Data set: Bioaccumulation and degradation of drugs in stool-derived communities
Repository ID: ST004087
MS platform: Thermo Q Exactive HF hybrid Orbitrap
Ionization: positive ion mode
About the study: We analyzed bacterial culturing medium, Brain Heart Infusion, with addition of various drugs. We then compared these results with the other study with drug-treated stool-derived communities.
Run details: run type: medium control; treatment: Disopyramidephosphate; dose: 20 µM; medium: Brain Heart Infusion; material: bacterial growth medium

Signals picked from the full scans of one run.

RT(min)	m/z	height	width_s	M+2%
2.88	390.1770	4.2e5	2	-
2.88	223.0747	3.9e5	3	-
2.88	278.6762	3.5e5	2	-
2.88	357.2497	4.5e6	2	-
2.88	185.1284	3.8e6	2	-
2.88	375.2235	3.5e6	2	-
2.88	373.2447	3.2e6	3	-
2.88	443.7424	3.0e6	3	-
2.88	294.1672	2.4e6	2	-
2.88	400.2555	1.9e6	2	-
2.88	187.1259	1.6e6	3	-
2.88	383.2038	1.3e6	2	-
2.88	617.6507	1.3e6	3	-
2.88	435.2085	1.3e6	2	-
2.88	111.5591	1.3e6	2	-
2.88	111.5616	9.3e5	2	-
2.88	147.5873	9.0e5	3	-
2.88	489.2305	8.8e5	4	-
2.88	626.3869	7.4e5	2	-
2.88	250.1657	7.3e5	2	-
2.88	432.2818	6.6e5	4	-
2.88	460.2755	6.5e5	2	-
2.88	474.2675	6.4e5	5	-
2.88	318.2028	6.2e5	3	-
2.88	325.0432	5.1e5	2	-
2.88	224.6230	4.4e5	2	-
2.89	179.1284	4.1e6	2	-
2.89	549.3034	3.5e6	2	-
2.89	360.6874	2.5e6	3	-
2.89	402.2461	2.4e6	3	-
2.89	422.2503	2.0e6	3	-
2.89	345.1768	1.5e6	3	-
2.89	416.2617	1.5e6	4	-
2.89	388.2555	1.3e6	6	-
2.89	425.7246	1.3e6	2	-
2.89	198.0874	1.1e6	3	-
2.89	462.2195	1.0e6	4	-
2.89	546.2401	1.0e6	2	-
2.89	589.2826	8.6e5	3	-
2.89	349.1904	6.9e5	2	-
2.89	621.8193	6.2e5	2	-
2.89	61.5446	6.1e5	2	-
2.89	68.5461	5.9e5	2	-
2.89	224.1393	4.8e5	3	-
2.89	548.2928	4.8e5	2	-
2.89	612.3717	4.6e5	2	-
2.89	247.1783	4.4e5	3	-
2.89	229.1547	4.4e5	2	-
2.89	318.6772	4.4e5	3	-
2.89	499.2989	4.4e5	4	-
2.89	402.1981	4.3e5	4	-
2.89	608.2950	4.1e5	2	-
2.89	586.2830	3.9e5	2	-
2.89	68.5472	3.8e5	2	-
2.90	205.0820	4.3e6	4	-
2.90	679.3527	3.9e6	2	-
2.90	331.2089	3.4e6	2	-
2.90	382.6861	2.5e6	2	-
2.90	348.1403	2.2e6	2	-
2.90	275.1551	2.2e6	2	-
2.90	180.0866	2.2e6	2	-
2.90	312.1672	1.3e6	2	-
2.90	472.2902	1.2e6	4	-
2.90	413.7629	1.1e6	2	-
2.90	489.2767	9.5e5	2	-
2.90	412.2190	9.5e5	3	-
2.90	476.1616	8.9e5	2	-
2.90	188.1393	8.7e5	2	-
2.90	455.2253	8.4e5	4	-
2.90	225.1234	7.7e5	2	-
2.90	802.4460	7.5e5	2	-
2.90	323.1448	6.6e5	3	-
2.90	386.2036	6.6e5	3	-
2.90	521.2773	6.0e5	2	-
2.90	547.2910	5.9e5	3	-
2.90	257.1609	5.9e5	3	-
2.90	764.3651	5.5e5	2	-
2.90	355.2340	4.1e5	2	-
2.90	700.3261	4.0e5	3	-
2.90	265.1948	4.0e5	3	-
2.90	418.1928	3.9e5	4	-
2.90	295.0960	3.7e5	3	-
2.90	365.1821	3.5e5	2	-
2.90	338.1824	3.4e6	2	-
2.90	328.1061	3.2e6	2	-
2.90	163.0714	3.2e6	2	-
2.90	646.6616	3.0e6	2	-
2.90	189.1347	2.9e6	2	-
2.90	74.0241	2.2e6	2	-
2.90	201.0870	2.2e6	2	-
2.90	631.2757	1.5e6	2	-
2.90	368.6976	9.0e5	2	-
2.90	545.2558	8.3e5	2	-
2.90	485.7718	8.1e5	2	-
2.90	504.2490	7.4e5	2	-
2.90	522.2668	6.6e5	2	-
2.90	187.0714	6.4e5	3	-
2.90	339.1402	6.2e5	2	-
2.90	363.2005	6.2e5	2	-
2.90	275.1350	6.2e5	4	-
2.90	406.1819	5.8e5	4	-
2.90	581.8148	5.6e5	2	-
2.90	306.6898	4.8e5	2	-
2.90	401.1785	4.6e5	3	-
2.90	263.6347	4.5e5	2	-
2.90	383.1663	4.3e5	3	-
2.90	70.0293	3.9e5	2	-
2.91	310.1762	3.9e6	2	-
2.91	178.0711	3.4e6	2	-
2.91	259.1400	3.3e6	4	-
2.91	373.1719	3.0e6	2	-
2.91	405.7112	1.1e6	2	-
2.91	208.0817	8.4e5	2	-
2.91	306.1295	6.4e5	4	-
2.91	304.6517	5.3e5	2	-
2.91	132.0656	4.8e5	2	-
2.91	470.2488	4.5e5	2	-
2.91	350.1562	4.3e5	2	-
2.91	336.6914	3.8e5	3	-
2.91	401.7270	3.8e5	2	-
2.92	235.0925	4.4e6	2	-
2.92	157.1085	4.3e6	2	-
2.92	282.1185	3.3e6	2	-
2.92	324.0593	2.9e6	2	-
2.92	204.0980	2.5e6	2	-
2.92	133.5844	2.0e6	2	-
2.92	220.0816	2.0e6	2	-
2.92	192.0867	1.6e6	2	-
2.92	274.1035	1.5e6	3	-
2.92	112.0508	1.2e6	2	-
2.92	561.2513	1.2e6	4	-
2.92	408.2093	1.1e6	2	-
2.92	411.1615	7.5e5	2	-
2.92	222.0973	6.0e5	2	-
2.92	283.1526	5.5e5	2	-
2.92	191.0662	5.5e5	2	-
2.92	546.2877	5.0e5	2	-
2.92	279.1188	5.0e5	2	-
2.92	388.1826	4.7e5	2	-
2.92	449.1879	4.4e5	3	-
2.92	317.1455	4.4e5	3	-
2.92	886.4139	3.7e5	2	-
2.92	762.4146	3.6e5	2	-
2.92	295.1137	4.1e6	2	-
2.92	305.1455	3.6e6	2	-
2.92	262.1036	2.4e6	2	-
2.92	250.0922	2.2e6	2	-
2.92	161.1285	1.9e6	2	-
2.92	238.0922	1.4e6	2	-
2.92	231.0977	1.3e6	4	-
2.92	259.0926	1.2e6	2	-
2.92	309.1294	1.0e6	2	-
2.92	253.0854	9.3e5	2	-
2.92	313.1750	9.1e5	2	-
2.92	292.1028	8.3e5	2	-
2.92	556.2984	7.1e5	3	-
2.92	344.2006	7.0e5	2	-
2.92	249.1453	6.8e5	2	-
2.92	347.1562	6.4e5	8	-
2.92	378.1507	6.1e5	2	-
2.92	666.9965	6.0e5	2	-
2.92	389.1668	5.9e5	2	-
2.92	264.1191	5.7e5	2	-
2.92	389.2151	5.6e5	6	-
2.92	323.6650	5.6e5	2	-
2.92	172.1081	5.0e5	2	-
2.92	353.1557	4.6e5	2	-
2.92	324.1841	4.4e5	2	-
2.92	392.1663	4.3e5	2	-
2.92	324.1668	4.3e5	2	-
2.93	276.1192	4.7e6	2	-
2.93	253.1296	4.0e6	3	-
2.93	143.1054	3.8e6	2	-
2.93	303.2027	3.2e6	4	-
2.93	136.5896	2.8e6	2	-
2.93	285.2035	2.4e6	2	-
2.93	646.3229	1.5e6	3	-
2.93	361.2081	1.0e6	5	-
2.93	404.2503	8.8e5	4	-
2.93	381.7109	8.6e5	2	-
2.93	436.2402	8.2e5	2	-
2.93	334.1799	7.1e5	2	-
2.93	435.1726	6.8e5	2	-
2.93	195.1234	6.6e5	1	-
2.93	376.2274	6.3e5	4	-
2.93	476.2709	6.0e5	2	-
2.93	143.6071	5.8e5	1	-
2.93	395.2039	5.1e5	3	-
2.93	342.1773	5.0e5	3	-
2.93	445.2768	4.6e5	2	-
2.94	272.1718	4.2e6	4	-
2.94	476.1991	3.6e6	2	-
2.94	364.0655	3.5e6	2	-
2.94	234.1084	3.5e6	4	-
2.94	157.0743	3.2e6	2	-
2.94	361.2198	1.3e6	3	-
2.94	95.0607	1.1e6	2	-
2.94	589.3098	1.0e6	2	-
2.94	251.1917	9.2e5	2	-
2.94	93.0451	8.7e5	2	-
2.94	440.2381	8.4e5	2	-
2.94	152.0567	8.2e5	2	-
2.94	695.6734	8.2e5	4	-
2.94	432.2444	7.1e5	8	-
2.94	111.0556	4.9e5	6	-
2.94	204.0869	3.9e5	2	-
2.94	446.2607	3.0e6	2	-
2.94	374.2395	1.7e6	8	-
2.94	675.2836	1.7e6	2	-
2.94	260.1718	1.6e6	2	-
2.94	261.1194	1.3e6	2	-
2.94	193.0818	1.3e6	2	-
2.94	221.0768	1.1e6	2	-
2.94	83.0608	9.9e5	3	-
2.94	408.2343	7.9e5	5	-
2.94	414.2461	7.8e5	4	-
2.94	290.2075	7.8e5	4	-
2.94	533.2930	5.6e5	2	-
2.94	446.7351	4.8e5	2	-
2.95	158.0924	3.6e6	2	-
2.95	257.1972	2.2e6	2	-
2.95	336.1402	2.0e6	2	-
2.95	400.2305	1.7e6	3	-
2.95	675.3305	1.7e6	2	-
2.95	582.3020	1.4e6	3	-
2.95	175.7698	1.2e6	2	-
2.95	315.2027	1.2e6	4	-
2.95	174.4715	1.2e6	2	-
2.95	252.1344	1.2e6	2	-
2.95	181.1566	9.8e5	2	-
2.95	388.2306	9.2e5	5	-
2.95	265.2389	8.3e5	4	-
2.95	241.1296	7.1e5	2	-
2.95	734.8711	7.0e5	3	-
2.95	272.1899	6.5e5	2	-
2.95	114.1029	5.0e5	2	-
2.95	123.0554	4.9e5	2	-
2.95	329.1934	4.5e5	4	-
2.95	460.2518	3.5e5	7	-
2.96	457.2774	2.9e6	2	-
2.96	517.2736	7.7e5	4	-
2.96	560.3514	7.5e5	2	-
2.96	232.1658	6.2e5	2	-
2.96	275.1789	5.7e5	3	-
2.96	112.0872	1.3e6	3	-
2.96	147.6141	9.7e5	2	-
2.96	315.7127	8.1e5	3	-
2.96	574.8064	7.4e5	2	-
2.96	258.1871	6.6e5	4	-
2.96	74.0244	6.5e5	2	-
2.96	113.0711	6.1e5	4	-
2.96	108.0559	5.4e5	2	-
2.96	503.2826	3.4e5	6	-
2.97	372.2243	3.5e6	2	-
2.97	490.2144	3.1e6	2	-
2.97	317.1933	2.6e6	2	-
2.97	138.1366	2.6e6	2	-
2.97	293.2183	2.3e6	2	-
2.97	577.2474	2.3e6	2	-
2.97	263.0874	1.9e6	3	-
2.97	360.2243	1.8e6	4	-
2.97	112.0758	1.4e6	2	-
2.97	322.7083	1.2e6	3	-
2.97	313.1871	1.1e6	4	-
2.97	101.1076	1.1e6	2	-
2.97	92.1314	1.0e6	2	-
2.97	438.7359	9.1e5	3	-
2.97	131.0836	8.9e5	2	-
2.97	102.0917	8.1e5	2	-
2.97	475.2875	7.9e5	3	-
2.97	220.0929	6.5e5	2	-
2.97	398.2403	6.1e5	2	-
2.97	408.7505	4.4e5	2	-
2.97	597.8076	4.0e5	3	-
2.97	430.2414	4.0e6	2	-
2.97	257.2337	3.9e6	2	-
2.97	213.0983	2.7e6	4	-
2.97	396.2368	2.6e6	2	-
2.97	70.0657	1.5e6	4	-
2.97	669.3518	1.2e6	2	-
2.97	611.3048	1.0e6	2	-
2.97	431.2612	8.1e5	4	-
2.97	301.1873	7.8e5	2	-
2.97	411.2169	7.6e5	2	-
2.97	99.0920	5.1e5	3	-
2.98	494.3088	3.0e6	3	-
2.98	289.1871	3.0e6	2	-
2.98	247.6580	2.8e6	4	-
2.98	391.2009	1.9e6	2	-
2.98	533.2749	1.4e6	2	-
2.98	662.8231	1.3e6	3	-
2.98	257.1791	1.1e6	3	-
2.98	231.6227	1.1e6	2	-
2.98	390.2349	8.2e5	3	-
2.98	120.6074	6.4e5	2	-
2.98	127.0867	5.0e5	3	-
2.98	425.2623	5.0e5	3	-
2.98	201.1233	4.6e5	2	-
2.98	61.5384	4.5e5	2	-
2.99	321.1405	3.4e6	2	-
2.99	257.1245	2.2e6	4	-
2.99	391.1461	2.1e6	2	-
2.99	285.1195	1.6e6	3	-
2.99	260.0532	1.2e6	2	-
2.99	347.2041	1.1e6	2	-
2.99	558.3243	8.8e5	3	-
2.99	493.1786	7.2e5	3	-
2.99	213.1347	5.0e5	5	-
2.99	633.3454	4.6e5	2	-
2.99	298.1819	3.8e5	2	-
3.00	319.1977	2.4e6	3	-
3.00	375.1988	1.6e6	2	-
3.00	522.7647	1.4e6	2	-
3.00	219.1340	1.3e6	3	-
3.00	657.3282	1.1e6	2	-
3.00	416.2259	1.1e6	2	-
3.00	578.7961	9.9e5	3	-
3.00	314.1461	8.5e5	2	-
3.00	249.0718	8.3e5	1	-
3.00	534.2526	7.4e5	3	-
3.00	64.0327	5.8e5	3	-
3.00	267.1567	5.7e5	2	-
3.00	258.1747	5.4e5	2	-
3.00	587.2938	4.4e5	2	-
3.00	318.1772	4.4e5	2	-
3.00	358.2086	4.0e5	3	-
3.00	331.1977	3.3e5	5	-
3.00	208.6528	3.6e6	3	-
3.00	347.1928	3.6e6	3	-
3.00	266.1788	2.9e6	2	-
3.00	251.1666	2.0e6	3	-
3.00	318.1298	1.9e6	3	-
3.00	319.1615	1.7e6	3	-
3.00	222.6557	1.5e6	5	-
3.00	473.2725	1.5e6	2	-
3.00	489.2670	1.4e6	3	-
3.00	663.3236	1.2e6	3	-
3.00	221.0769	1.2e6	2	-
3.00	662.3183	9.3e5	3	-
3.00	695.3417	7.2e5	2	-
3.00	226.0823	7.0e5	3	-
3.00	233.1246	6.4e5	4	-
3.00	406.1574	6.3e5	3	-
3.00	418.2292	5.7e5	3	-
3.00	384.2064	5.6e5	2	-
3.00	377.2145	5.5e5	2	-
3.00	405.7453	4.7e5	2	-
3.00	458.2365	4.2e5	2	-
3.00	353.1754	3.8e5	2	-
3.00	62.0396	3.4e5	2	-
3.01	333.1885	1.9e6	3	-
3.01	388.2920	1.8e6	4	-
3.01	416.2982	1.3e6	4	-
3.01	294.1482	1.2e6	3	-
3.01	230.1682	7.8e5	3	-
3.01	374.2150	6.8e5	3	-
3.01	322.1544	6.4e5	2	-
3.01	429.2459	6.1e5	3	-
3.01	287.2443	5.9e5	3	-
3.01	225.6450	5.9e5	2	-
3.01	291.1743	5.5e5	2	-
3.01	376.1465	5.3e5	3	-
3.01	445.3136	5.1e5	4	-
3.01	459.3293	4.2e5	3	-
3.01	80.0499	4.1e5	7	-
3.01	588.2922	3.7e5	2	-
3.01	340.1983	3.6e5	3	-
3.01	327.2209	3.4e5	2	-
3.01	211.6421	3.4e5	3	-
3.01	265.6870	3.3e5	3	-
3.01	520.2442	3.3e5	2	-
3.02	377.1306	4.4e6	2	-
3.02	270.1198	3.1e6	3	-
3.02	338.5130	2.0e6	3	-
3.02	649.8198	1.8e6	3	-
3.02	361.1831	1.7e6	3	-
3.02	194.6496	1.5e6	4	-
3.02	523.7532	1.0e6	3	-
3.02	163.1079	1.0e6	3	-
3.02	237.1759	9.2e5	2	-
3.02	244.1717	9.0e5	3	-
3.02	405.2107	8.5e5	3	-
3.02	349.2071	7.6e5	2	-
3.02	294.6895	5.9e5	2	-
3.02	287.6814	5.8e5	4	-
3.02	279.6773	5.8e5	2	-
3.02	448.2398	5.1e5	3	-
3.02	803.3783	4.9e5	2	-
3.02	256.6448	4.4e5	3	-
3.02	323.2003	4.3e5	3	-
3.02	387.7126	2.3e6	3	-
3.02	467.7415	1.5e6	2	-
3.02	205.1184	1.4e6	3	-
3.02	277.1508	1.3e6	2	-
3.02	551.2314	1.2e6	3	-
3.02	346.2088	1.2e6	5	-
3.02	215.6480	9.7e5	3	-
3.02	377.2032	8.8e5	3	-
3.02	473.3452	8.6e5	3	-
3.02	360.1989	7.1e5	4	-
